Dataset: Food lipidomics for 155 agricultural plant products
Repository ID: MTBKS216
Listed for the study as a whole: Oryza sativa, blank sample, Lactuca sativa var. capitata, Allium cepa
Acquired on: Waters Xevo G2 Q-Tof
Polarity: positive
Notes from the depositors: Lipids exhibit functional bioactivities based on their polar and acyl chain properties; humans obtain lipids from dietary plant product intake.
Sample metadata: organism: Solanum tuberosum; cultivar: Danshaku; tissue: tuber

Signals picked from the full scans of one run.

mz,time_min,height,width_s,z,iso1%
200.198,1.27,2.7e2,3,-,-
141.089,1.27,2.4e2,2,-,-
128.108,1.27,2.2e2,5,-,-
265.146,1.28,4.9e2,3,-,-
150.025,1.28,3.5e2,4,-,-
169.131,1.28,2.7e2,2,-,-
267.169,1.29,4.1e2,3,-,-
301.213,1.29,3.8e2,2,-,-
144.979,1.29,2.8e2,1,-,-
167.034,1.29,2.8e2,6,-,-
197.000,1.29,5.2e2,6,-,-
128.103,1.29,2.5e2,2,-,-
171.143,1.30,5.3e2,2,-,-
251.125,1.30,4.0e2,2,-,-
266.146,1.31,2.4e2,3,-,-
215.029,1.31,2.3e2,2,-,-
199.172,1.32,5.7e2,2,-,-
167.031,1.32,5.0e2,2,-,-
251.129,1.32,3.9e2,3,-,-
129.099,1.32,2.3e2,3,-,-
144.979,1.33,4.1e2,2,-,-
190.956,1.34,7.6e2,7,-,-
316.325,1.35,3.8e2,2,-,-
476.287,1.35,2.8e2,2,-,-
207.162,1.35,2.4e2,1,-,-
199.000,1.35,5.0e2,2,-,-
191.068,1.35,3.3e2,3,-,-
518.332,1.36,6.6e2,2,-,-
142.118,1.36,2.5e2,1,-,-
169.131,1.37,4.2e2,2,-,-
519.335,1.37,2.6e2,2,-,-
391.291,1.37,2.5e2,2,-,-
147.928,1.38,8.1e2,4,-,-
190.959,1.39,5.4e2,2,-,-
199.165,1.39,4.9e2,1,-,-
171.137,1.40,4.4e2,3,-,-
155.971,1.40,2.6e2,4,-,-
197.003,1.43,6.4e2,2,-,-
251.183,1.43,2.9e2,2,-,-
171.147,1.43,8.1e2,2,-,-
301.219,1.43,2.5e2,2,-,-
182.983,1.44,5.1e2,1,-,-
149.933,1.45,4.7e2,2,-,-
295.223,1.45,4.1e2,2,-,-
129.098,1.45,3.0e2,1,-,-
199.171,1.45,2.9e2,4,-,-
144.987,1.45,2.2e2,1,-,-
301.215,1.45,3.7e2,4,-,-
518.323,1.46,3.1e2,2,-,-
169.136,1.46,4.7e2,2,-,-
199.173,1.47,3.0e2,2,-,-
241.205,1.47,2.4e2,2,-,-
155.975,1.47,3.5e2,2,-,-
278.210,1.48,3.2e2,2,-,-
199.169,1.48,3.2e2,2,-,-
205.089,1.49,2.5e2,1,-,-
296.232,1.49,2.3e2,1,-,-
182.987,1.49,2.6e2,2,-,-
197.001,1.50,6.0e2,4,-,-
209.085,1.50,2.6e2,3,-,-
296.224,1.50,3.5e2,2,-,-
183.152,1.51,2.3e2,1,-,-
278.215,1.52,8.4e2,2,-,-
301.214,1.52,3.6e2,2,-,-
280.229,1.52,2.8e2,1,-,-
149.027,1.53,4.2e2,2,-,-
182.985,1.53,3.2e2,2,-,-
149.930,1.54,7.2e2,7,-,-
195.173,1.55,3.2e2,2,-,-
155.973,1.55,3.0e2,6,-,-
161.080,1.55,2.3e2,3,-,-
149.024,1.56,5.6e2,7,-,-
144.983,1.56,3.7e2,1,-,-
696.422,1.56,2.5e2,3,-,-
241.200,1.56,3.6e2,2,-,-
241.218,1.58,2.4e2,1,-,-
169.132,1.58,2.3e2,4,-,-
295.219,1.58,4.4e2,1,-,-
197.002,1.58,5.8e2,4,-,-
190.958,1.60,8.4e2,10,-,-
114.095,1.60,3.7e2,2,-,-
149.931,1.60,8.0e2,13,-,-
155.977,1.61,4.1e2,3,-,-
182.990,1.61,3.4e2,1,-,-
284.328,1.61,2.7e2,2,-,-
215.025,1.61,2.2e2,1,-,-
177.051,1.62,3.5e2,2,-,-
171.158,1.62,3.4e2,1,-,-
170.128,1.64,3.6e2,3,-,-
337.280,1.64,2.8e2,3,-,-
171.150,1.64,6.9e2,3,-,-
190.955,1.64,6.0e2,3,-,-
241.206,1.64,3.7e2,2,-,-
169.134,1.64,3.2e2,4,-,-
199.170,1.66,5.1e2,5,-,-
301.213,1.66,3.8e2,3,-,-
301.217,1.67,3.3e2,8,-,-
111.118,1.67,2.2e2,2,-,-
170.132,1.68,5.0e2,7,-,-
128.108,1.68,2.5e2,2,-,-
